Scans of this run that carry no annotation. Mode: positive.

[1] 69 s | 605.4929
170.9577;1000
545.4911;786
152.9476;324
545.9939;243
575.4898;208
155.9370;156
168.9629;144
566.4849;133
565.9629;121
137.9252;113
527.4790;101
188.9691;99
171.9616;94
247.9347;86
321.9301;84
489.4781;81
546.4983;73
190.9671;65
575.9847;51
265.9470;45
268.9239;44
154.9438;42

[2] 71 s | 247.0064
159.0073;1000
187.0017;461
186.9275;449
143.9845;294
168.9932;283
143.0130;255
153.8944;214
168.9179;184
171.9031;176
125.0025;165
90.9044;146
140.9979;84
99.0031;58
204.9347;55
189.9140;54
109.9758;49
185.0074;34
126.9251;34
108.9141;32
158.9829;30

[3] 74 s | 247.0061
159.0072;1000
187.0031;772
186.9292;468
168.9919;374
143.0126;354
171.9062;352
143.9839;302
168.9196;206
125.0011;200
140.9992;194
153.8945;156
90.9037;147
108.9146;132
189.9150;85
125.9736;82
171.9767;80
126.9988;71
79.0203;63
160.0135;59
126.9290;59
109.9741;56
99.0044;54

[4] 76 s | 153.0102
97.0084;1000
78.9962;442
101.0152;393
141.0178;340
140.9824;305
104.9955;296
150.9639;263
108.9909;228
120.9930;228
123.0081;193
141.9869;180
123.9806;177
110.0177;176
100.9446;138
122.9671;134
104.9597;117
142.9925;109
118.0136;108
89.9707;81
127.0019;76
120.9434;71
90.9661;58

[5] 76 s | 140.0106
97.0098;1000
99.0027;793
108.9993;420
119.0155;409
101.9933;392
104.9594;295
80.9933;258
124.9632;196
140.0069;180
122.9865;173
107.0094;166
79.0011;164
117.0099;154
125.0030;149
110.9603;147
125.9564;124
116.9680;102
80.0188;77

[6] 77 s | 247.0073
159.0077;1000
143.0136;885
187.0021;835
143.9837;707
186.9281;677
171.9055;661
153.8965;575
168.9184;450
125.0018;440
140.9970;306
168.9907;291
90.9008;145
189.9164;108
157.0151;106
125.9739;106
171.9747;89
108.9123;83
97.0050;82
176.9787;78
110.9088;77
127.9875;74
153.9716;73

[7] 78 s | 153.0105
97.0083;1000
78.9965;945
118.0178;767
104.9943;737
141.0174;518
123.0092;492
140.9796;478
139.0003;413
110.0189;404
108.9597;261
90.9499;198
109.0099;187
101.0142;178
94.9729;164
127.0073;152
89.0139;127
150.9507;126
125.9578;117
123.9782;112
95.0188;108
115.0165;107
72.9372;95

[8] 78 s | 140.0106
97.0074;1000
124.9653;856
99.0042;737
78.9974;413
80.9909;324
104.9447;256
95.0088;235
109.9756;213
88.9920;211
90.9888;204
120.9931;199
89.9958;188
119.0147;173
122.9890;155
96.9762;114
117.0173;89
123.8952;72

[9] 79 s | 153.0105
97.0075;1000
141.0182;362
140.9831;245
109.0099;210
108.9927;199
78.9952;185
101.0121;180
118.0183;180
104.9991;176
138.9966;125
79.0195;114
123.9749;103
118.9507;99
122.9696;91
100.9442;86
123.0105;77
125.9955;76
141.9898;74
148.9873;72
90.9478;56
90.9829;52
72.9370;51

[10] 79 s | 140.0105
97.0088;1000
99.0044;652
119.0143;275
78.9986;131
124.9640;121
77.9058;109
88.9951;99
103.9724;96
122.9717;96
98.0107;80
127.9600;78
129.0554;77
114.9803;70
78.9851;67
115.0212;63
90.9856;62
120.0190;59
123.9969;52
118.9816;43

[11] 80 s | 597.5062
528.4984;1000
507.5041;163
519.9925;127
529.0104;126
566.9517;126
519.4937;110
565.9645;98
545.5123;97
498.4967;90
395.4852;84
545.9655;82
432.8152;81
520.4893;78
155.9311;69
546.4923;68
154.9903;65
188.9694;63
472.4850;63
137.9782;62
136.9780;61
528.9215;55
528.4456;53

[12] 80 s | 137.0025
95.0091;1000
95.9990;711
86.9926;589
104.0153;331
86.0021;289
97.0037;143
125.0136;78
108.0109;73
116.0067;73
77.9870;66
76.9966;54
94.9848;50
73.9814;50
91.1175;49
120.9551;48
69.9860;46
95.0471;44
71.0025;41
87.9995;41
107.0023;37
87.9339;31

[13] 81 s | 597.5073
528.4953;1000
519.4830;210
537.4963;190
529.0012;184
537.9984;121
507.5029;118
154.9879;113
136.9759;105
520.4818;105
395.4789;103
170.9585;101
451.4980;100
433.9450;95
545.9434;86
529.5093;74
565.9659;66
275.9280;60
498.9953;57
519.7100;53
176.9886;53
265.9472;51
247.9272;51

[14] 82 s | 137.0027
95.0088;1000
96.0000;887
86.9914;608
77.9873;419
104.0130;391
97.0034;268
86.0016;263
116.0098;154
99.0070;66
76.9954;57
91.9860;51
74.9656;50
104.9946;45
105.0187;42
88.9931;40
109.9885;39
100.9908;38
108.0104;38
125.0137;37
81.0019;32

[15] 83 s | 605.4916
170.9587;1000
545.4882;961
152.9488;361
155.9329;239
575.4905;191
545.9954;175
137.9240;159
247.9322;154
188.9683;145
546.4916;101
321.9334;87
545.4222;85
536.4861;81
565.9689;71
153.9879;70
545.9471;69
527.4802;62
433.9424;61
547.4985;61
150.9533;57
250.9114;55
172.9633;48

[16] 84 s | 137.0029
95.9991;1000
86.9926;764
104.0147;710
95.0096;640
77.9873;411
86.0026;272
78.9933;95
87.9284;86
97.0020;86
87.9881;85
76.9980;78
116.0083;75
120.0031;57
85.9690;55
89.9787;54
104.9948;53
101.9942;50
80.0516;50
90.9424;50
86.0292;42
108.9971;42
116.9966;41

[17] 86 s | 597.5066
528.4977;1000
519.4963;214
136.9768;208
529.0048;153
154.9915;136
565.9583;130
451.4942;124
545.9769;118
507.4976;115
175.9860;114
454.9456;114
519.9853;105
528.4217;96
529.9918;86
95.0114;78
170.9490;76
172.9959;73
429.2598;70
259.9384;67
395.4863;66
442.4916;66
433.9263;65

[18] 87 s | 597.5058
528.4998;1000
519.4915;258
528.9962;141
537.5078;124
154.9865;114
382.8160;105
451.4879;97
529.4992;95
507.5000;92
321.9257;74
172.9971;71
545.9442;70
528.7316;68
266.9319;63
545.9918;63
546.4909;63
472.9948;62
519.9713;61
442.4917;61
247.9306;56
521.3635;47
475.8699;46

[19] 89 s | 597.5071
528.4998;1000
519.4984;372
565.9592;250
537.4866;250
170.9579;221
529.4979;183
528.9941;167
442.4856;163
507.4973;152
154.9861;147
247.9307;96
404.4865;91
521.2698;86
472.9867;84
521.5837;83
433.9500;75
450.4831;74
520.9993;73
178.9872;70
479.2927;67
460.4974;65
545.9582;64

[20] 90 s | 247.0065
159.0070;1000
186.9287;643
143.0119;578
143.9838;524
187.0024;436
171.9059;373
168.9927;366
125.0028;256
90.9036;148
140.9960;143
168.9185;139
189.9171;119
153.8939;97
108.9126;96
125.9720;89
186.8995;45
109.9790;41
160.0145;41
187.9342;37
123.0064;36
112.0653;31
159.1196;31

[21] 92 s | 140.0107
97.0080;1000
99.0030;843
124.9662;509
78.9974;319
79.0157;305
109.0000;258
80.9905;199
106.9612;188
122.9683;166
117.0119;152
118.9945;141
99.9897;136
119.0123;131
131.9942;112
120.9989;109
125.9723;109
88.9892;108
92.9733;90
88.9633;89
115.0156;79
122.9058;62

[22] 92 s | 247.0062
159.0071;1000
187.0021;688
186.9293;607
143.0119;408
168.9189;329
168.9908;288
143.9827;283
125.0016;271
140.9984;246
153.8952;245
171.9043;244
90.9037;109
109.9787;83
189.9187;64
125.9711;62
80.9911;59
155.8932;59
177.0151;59
144.9822;56
153.9711;44
108.9146;39
150.9546;38

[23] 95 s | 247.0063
159.0070;1000
186.9294;776
187.0023;695
143.0127;395
171.9056;383
143.9842;276
168.9936;229
153.8947;201
125.0018;190
168.9192;186
140.9948;169
189.9153;139
90.9018;125
99.0035;64
204.9375;58
161.9901;55
161.0051;42
150.1202;36
109.9768;36
79.0226;34
153.8613;32
126.9239;30

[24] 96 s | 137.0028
95.0089;1000
95.9983;789
86.9923;622
104.0158;422
77.9873;411
86.0032;312
116.0062;224
97.0018;139
73.9796;124
87.9968;123
125.0116;58
78.9884;52
76.9992;49
87.9320;44
120.9810;44
126.0138;42
88.9980;41
70.9792;40
118.9922;39
84.9694;38
108.0041;36
97.9969;34

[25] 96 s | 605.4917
170.9585;1000
545.4865;925
152.9467;489
155.9356;208
188.9697;179
173.9449;171
545.9850;159
575.4908;143
565.9586;138
546.4814;137
536.4797;96
150.9510;84
137.9234;82
247.9297;69
566.4716;65
171.9695;60
488.4916;54
123.9925;50
168.9632;47
87.9061;46
547.4897;46
557.0080;46

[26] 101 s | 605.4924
545.4898;1000
170.9577;998
152.9471;781
575.4915;385
546.4888;353
173.9467;257
545.9860;249
321.9250;140
188.9682;131
247.9294;128
565.9642;127
137.9218;125
168.9646;96
566.4821;95
155.9368;92
544.4817;90
95.0086;78
151.9494;76
536.4854;72
566.9601;70
536.9985;70
545.4323;68

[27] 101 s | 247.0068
159.0073;1000
187.0024;614
186.9281;439
143.9833;432
171.9067;401
143.0123;360
140.9962;291
168.9914;274
125.0005;242
168.9194;228
153.8966;163
90.9030;156
189.9145;56
99.0013;55
204.9397;51
125.9741;49
247.0094;43
177.0211;36

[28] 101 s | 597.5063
528.4965;1000
519.4948;214
528.9953;182
154.9843;174
529.4993;138
565.9689;107
545.9531;93
170.9590;90
566.9517;79
537.4973;73
489.5004;65
186.9863;54
168.9788;53
136.9759;50
451.4950;49
168.9546;45
442.6624;44
538.0052;42
508.0158;41
520.1618;40
413.9425;39
472.9998;39

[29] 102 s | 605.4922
170.9586;1000
545.4874;567
152.9467;263
575.4880;164
155.9356;136
247.9294;112
545.9849;103
188.9671;102
566.9519;79
137.9226;76
575.9861;71
172.9540;70
536.4808;68
123.9919;60
321.9276;59
173.9442;54
565.9540;50
168.9621;47
546.4885;46
124.9933;44
489.4767;44
153.9465;42

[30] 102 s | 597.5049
528.4973;1000
519.4933;397
529.0022;311
170.9576;177
136.9759;172
472.4850;151
507.5035;146
537.4957;129
545.4779;121
433.9431;114
152.9473;105
321.9265;104
154.9935;91
442.4897;90
519.7479;83
319.9333;80
565.9631;77
498.4998;76
545.9548;68
527.4786;67
120.0112;67
318.9272;66

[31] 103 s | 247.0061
159.0081;1000
187.0023;607
186.9287;539
143.0121;519
171.9058;373
143.9857;315
168.9926;287
168.9173;267
189.9156;185
140.9946;184
125.0014;183
90.9031;110
153.8931;99
108.9155;69
204.9422;59
99.0024;49
125.9714;48
157.0106;46
171.9835;43
160.0080;39
126.9255;38
153.8668;35

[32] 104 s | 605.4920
170.9573;1000
545.4909;662
152.9483;532
545.9860;258
155.9349;242
188.9710;183
168.9629;140
137.9252;135
575.4969;123
566.4848;87
565.9640;85
203.9709;76
576.5035;75
246.9235;73
153.9468;63
566.9859;62
173.9468;56
350.9768;50
536.4800;50
247.9265;49
321.9328;48
154.9435;47

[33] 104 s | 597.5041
528.4969;1000
519.4872;304
528.9963;194
565.9737;173
451.4904;158
155.9341;133
507.4960;123
170.9601;122
545.9597;122
154.9815;108
545.4803;106
540.0034;101
498.4967;95
530.0068;94
136.9790;89
537.9919;87
453.9288;85
395.4883;82
95.0114;80
520.5009;72
244.9832;69
152.9461;65

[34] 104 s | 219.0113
159.0081;1000
143.9861;556
140.9950;164
161.0027;138
200.9982;128
143.9331;122
219.0121;113
158.9536;103
120.9815;73
176.9810;67
163.9891;50
97.0084;48
150.9510;48
105.0476;45
79.0189;42
153.9240;42
154.9677;42
192.9593;40
145.9282;40
122.9916;38
99.0073;37
154.9433;30

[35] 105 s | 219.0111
159.0079;1000
143.9836;440
158.9532;168
140.9981;129
219.0112;122
122.9852;92
145.9779;81
108.0060;62
117.0137;54
97.0080;36
128.0063;36
161.9977;35
141.9764;33
152.9967;32
120.9805;32
146.9605;32
78.9667;31
177.0144;31
116.0022;31

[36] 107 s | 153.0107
97.0083;1000
78.9960;491
123.0085;381
141.0165;341
101.0133;325
118.0174;235
141.9885;197
140.9800;149
110.0206;132
108.9894;126
109.0085;114
124.9825;82
96.9257;75
104.9962;74
139.0015;71
90.9793;68
79.0176;66
83.9930;61
143.9671;59
100.0054;56
132.0110;52
122.9670;51

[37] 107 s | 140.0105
99.0025;1000
97.0073;870
124.9660;540
78.9938;257
117.0194;222
88.9888;215
90.9793;211
122.9499;199
80.9926;194
93.9811;187
106.0080;173
135.9714;164
79.0170;153
118.9854;147
96.9725;143
122.9721;143
116.9633;127
110.0069;125
127.9890;103
89.8928;95
107.9425;85
98.9776;73

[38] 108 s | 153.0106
97.0086;1000
140.9791;445
123.0082;441
141.0172;337
78.9969;311
101.0130;289
110.0200;237
109.0127;175
104.9917;169
141.9889;154
127.0023;152
88.9914;113
74.9305;107
79.0155;103
118.0198;100
138.9982;95
114.0082;88
123.9785;86
106.9587;83
122.9691;79
133.9637;72
107.9139;63

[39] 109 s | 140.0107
97.0073;1000
99.0020;608
78.9957;309
101.9936;218
80.9907;212
88.9940;182
119.0010;140
124.9656;134
125.9599;133
124.9898;132
122.9865;122
113.9637;120
126.9803;118
90.9864;115
97.9958;103
131.9964;92
69.9955;82
126.9205;75
95.9740;70
105.9658;68
108.9683;60
117.0127;55

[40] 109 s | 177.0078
95.0091;1000
104.0140;565
96.0061;391
86.0027;365
116.0065;292
118.0019;228
86.9933;198
126.0106;162
97.0038;152
147.0066;143
105.0137;141
117.0037;110
125.0114;109
87.9960;95
76.9966;78
91.0561;64
108.0002;61
174.9845;56
99.0099;39
77.9855;39
146.0056;35

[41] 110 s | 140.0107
99.0037;1000
97.0082;832
78.9956;400
124.9646;375
110.0090;358
117.0182;232
88.9911;208
80.9896;191
122.9851;169
119.0182;143
95.9981;105
106.9930;100
137.9515;98
109.9537;97
110.0488;94
69.9895;80
124.0196;78
125.9554;77
90.9927;75
125.0028;73
106.9516;68
122.9643;68

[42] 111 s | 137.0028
95.0097;1000
86.9928;621
95.9995;544
104.0136;352
86.0025;315
77.9873;313
99.0030;110
97.0006;102
71.0055;85
86.9689;63
118.9948;43
95.0953;38
87.9989;35
105.0024;33
76.9959;32
116.0072;31
87.9281;31

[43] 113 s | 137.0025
95.0089;1000
95.9989;627
86.9919;555
104.0139;491
77.9859;333
86.0033;213
125.0138;125
116.0067;121
97.0093;76
108.0103;44
117.0976;38
88.0002;37
95.1128;36
87.9857;31
97.9000;30

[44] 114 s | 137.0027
86.9925;1000
95.0091;801
95.9987;523
104.0137;373
86.0019;198
116.0070;144
77.9865;112
99.0085;79
125.0108;79
78.9903;73
90.9485;63
97.0054;58
105.0104;50
87.9265;46
88.0016;36
116.9940;33
116.0818;31

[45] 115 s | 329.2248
329.2231;1000
311.2099;275
162.0920;137
147.0684;92
82.0669;62
223.1177;49
156.0832;47
208.0991;47
221.1108;45
312.2200;42
255.1592;42
176.0686;36
311.3617;36
146.0703;34
170.1001;33
279.1840;33
301.2361;32
184.0769;30
175.0952;29
111.0983;29
84.0808;28
269.2085;28

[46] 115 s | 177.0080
95.0093;1000
104.0146;476
86.0035;380
96.0062;266
116.0062;195
117.0038;178
86.9938;175
105.0126;123
125.0107;114
147.0045;93
118.0005;81
76.9984;81
97.0021;62
108.9941;52
126.0093;49
107.9996;37
146.0076;35
107.0000;34

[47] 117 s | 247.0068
159.0073;1000
187.0040;895
186.9289;702
143.0118;552
168.9926;396
143.9837;366
171.9057;337
168.9185;335
153.8939;329
189.9156;264
90.9039;257
140.9958;233
125.0021;174
187.9285;107
125.9729;101
97.0092;90
173.9015;83
108.9141;80
142.9779;70
172.9058;69
157.0126;69
153.9728;68

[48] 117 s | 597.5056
528.4938;1000
507.5098;297
519.4849;158
528.9995;144
498.4952;142
529.4980;128
566.9620;105
136.9783;105
472.4853;100
516.5151;87
537.4904;77
395.4840;70
172.9987;63
520.0136;58
451.4955;57
154.9904;55
519.4081;45
170.9597;40
319.9541;40
405.0056;40
433.4793;39
170.9871;38

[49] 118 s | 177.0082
95.0090;1000
104.0144;503
96.0055;368
86.0022;340
116.0056;194
86.9957;189
117.0048;186
105.0139;130
97.0017;106
125.0120;105
146.0065;98
108.9945;82
118.0010;77
87.9980;74
78.9897;67
91.0546;62
147.0077;59
126.0086;54
137.0027;36
77.9911;36
159.0097;34

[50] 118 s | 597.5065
528.4949;1000
528.9945;501
519.4957;394
154.9851;290
537.5038;272
136.9780;175
247.9305;157
498.4981;144
528.4413;133
451.4879;112
507.5030;106
472.4817;93
545.9570;92
566.9610;86
95.0127;80
172.9940;72
520.0033;63
483.0682;60
454.4839;59
518.8456;54
377.3157;47
362.9240;47

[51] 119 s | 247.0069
159.0078;1000
187.0029;653
186.9299;485
153.8951;409
125.0015;349
171.9068;289
168.9193;276
143.9829;265
140.9968;258
143.0128;256
168.9923;231
189.9139;113
204.9387;110
125.9728;91
97.0053;88
90.9033;70
108.9137;70
173.9026;68
191.9170;39
190.9024;35

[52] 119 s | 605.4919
170.9584;1000
545.4877;755
152.9468;509
545.9925;302
188.9701;226
155.9370;138
137.9229;124
546.4854;123
566.4952;91
536.4905;86
575.4883;74
545.4349;66
185.9573;60
173.9495;59
575.4435;58
546.9924;56
250.9150;53
188.9416;51
168.9642;49
245.9406;49
171.9606;47
246.9298;47

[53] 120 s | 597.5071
528.4935;1000
528.9988;198
519.4969;165
529.4977;107
442.4837;96
507.4906;84
519.9936;76
136.9730;75
545.9669;75
304.9886;67
173.0007;60
259.9216;60
170.9574;57
451.4883;54
565.9803;52
95.0092;50
154.9844;46
520.4797;46
538.0051;46
221.0087;45
498.4918;45
191.0125;45

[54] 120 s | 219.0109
159.0085;1000
143.9848;377
219.0103;167
200.9989;141
158.9530;76
125.9711;69
134.9552;66
110.9850;59
120.9845;52
143.9303;47
144.9846;47
97.0053;42
159.9668;40
141.0065;38
160.0155;38
177.0177;34
153.9257;33
157.0135;33
106.9059;32
111.9915;32

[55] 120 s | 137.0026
95.9992;1000
95.0097;891
86.9926;807
86.0031;525
104.0139;371
77.9863;286
116.0052;265
103.9970;117
87.9941;115
107.0023;74
97.0071;72
87.9275;67
88.0480;65
122.9701;55
125.0113;49
116.9986;45
77.9715;44
90.0343;43
105.8799;43
118.9913;39
105.0118;39
79.0025;38

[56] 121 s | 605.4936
545.4867;1000
170.9577;886
152.9483;598
545.9915;293
546.4884;254
188.9687;226
155.9327;200
575.5014;142
489.4849;128
137.9270;122
536.4876;118
135.9298;80
526.5065;78
175.9892;76
179.0689;74
544.5060;69
173.9519;68
565.9487;65
566.4968;64
565.9720;63
168.9641;63
575.9960;63

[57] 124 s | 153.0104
97.0079;1000
123.0093;390
141.0184;354
140.9794;342
111.0286;174
79.0191;147
150.9669;143
104.9963;139
97.0293;130
141.9951;123
101.0113;102
106.9793;99
96.9686;86
127.0044;81
78.9824;80
139.0007;75
110.0169;74
90.9773;74
109.0138;74
125.9547;69
132.0166;69
124.9818;58

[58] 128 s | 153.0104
97.0084;1000
78.9960;474
139.0025;413
123.0125;345
140.9787;321
109.0133;272
132.0135;242
104.9953;237
110.0183;230
106.9752;199
118.0137;149
115.0174;140
88.9867;114
141.0163;108
99.0591;107
137.9071;98
101.0147;90
90.9637;87
125.9677;79
110.9832;77
110.9989;76
122.9860;76

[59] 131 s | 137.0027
95.0092;1000
86.9917;799
95.9991;625
104.0150;585
77.9869;422
86.0039;268
97.0052;165
108.0113;105
102.9536;98
125.0126;94
76.9963;83
87.9978;77
116.0067;63
88.8805;60
89.9989;50
100.9809;47
86.9660;43
99.0033;41
87.8881;36
119.9375;36
71.0057;33
134.9407;31

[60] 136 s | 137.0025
95.0086;1000
95.9987;616
86.9925;615
104.0139;443
77.9875;437
86.0030;387
116.0073;260
97.0010;179
87.9269;83
87.9981;73
99.0126;62
91.1097;55
78.9872;52
110.0149;47
92.9855;46
108.0097;42
118.9470;41
108.9793;36
85.9562;35
105.0028;34
78.0095;33
130.9779;33

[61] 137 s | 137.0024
95.0096;1000
95.9992;945
86.9935;887
104.0148;442
86.0033;427
77.9863;261
125.0118;246
97.0060;227
99.0061;128
116.0077;104
90.9107;70
116.9964;70
100.9396;69
106.9995;69
129.0071;66
78.9942;66
76.9979;62
80.0109;55
109.9877;51
79.0595;46
110.9933;46
87.9276;43

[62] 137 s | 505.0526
257.0334;1000
317.0396;810
177.0092;512
305.0338;446
299.0267;430
237.0144;417
239.0247;387
309.0279;384
291.0125;359
235.0246;358
153.0206;344
351.0168;328
158.9976;326
152.9891;323
313.0500;315
253.0402;308
171.0014;281
253.0067;264
383.0460;261
134.9780;249
281.0062;249
211.0318;224

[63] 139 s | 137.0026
95.0096;1000
95.9979;806
86.9923;544
104.0145;524
86.0031;274
77.9871;165
97.0005;133
116.0056;132
106.9994;80
87.9279;64
108.0124;56
87.9998;53
116.9943;52
80.0110;40
102.9525;40
76.9961;40
105.0043;37
78.9841;33
100.9370;33
125.0091;33

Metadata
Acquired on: Maxis II HD Bruker q-TOF
Run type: standard
Title: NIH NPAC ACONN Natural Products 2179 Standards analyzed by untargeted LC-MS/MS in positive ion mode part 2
